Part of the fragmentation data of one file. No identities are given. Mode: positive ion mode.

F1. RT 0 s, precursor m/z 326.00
211.0283   100
229.0461   24
183.0438   14
116.0085   5

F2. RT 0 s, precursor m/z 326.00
211.0288   100
229.0474   24
183.0455   14
116.0084   5

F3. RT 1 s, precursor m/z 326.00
211.0294   100
229.0483   24
183.0459   14
116.0098   5

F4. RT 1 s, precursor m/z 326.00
211.0290   100
229.0477   24
183.0453   14
116.0095   5

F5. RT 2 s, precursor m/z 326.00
211.0267   100
229.0465   24
183.0420   14
116.0074   5

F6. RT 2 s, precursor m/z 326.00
211.0288   100
229.0483   24
183.0449   14
116.0061   5

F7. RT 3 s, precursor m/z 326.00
211.0282   100
229.0483   24
183.0443   14
116.0063   5

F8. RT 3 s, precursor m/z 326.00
211.0263   100
229.0482   25
183.0443   14
116.0053   5

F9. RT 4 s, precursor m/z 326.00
211.0247   100
229.0500   25
183.0455   14
116.0075   5

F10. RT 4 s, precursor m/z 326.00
211.0237   100
229.0493   25
183.0435   14
116.0084   5

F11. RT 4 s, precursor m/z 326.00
211.0237   100
229.0489   25
183.0426   14
116.0082   5

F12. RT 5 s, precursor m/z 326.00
211.0346   100
229.0492   24
183.0442   14
116.0091   5

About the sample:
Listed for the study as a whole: Serratia, Stenotrophomonas, Pantoea, Xenorhabdus
Acquired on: LTQ Velos
Preparation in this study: Bacterial isolates grown in culture with or without ferric iron; metabolites separated by HPLC, peaks pooled, analysed on an LTQ Velos; GNPS molecular networking.
Material: bacterial culture extract
Dataset: desferrioxamine of bacteria from insects feed in cycads
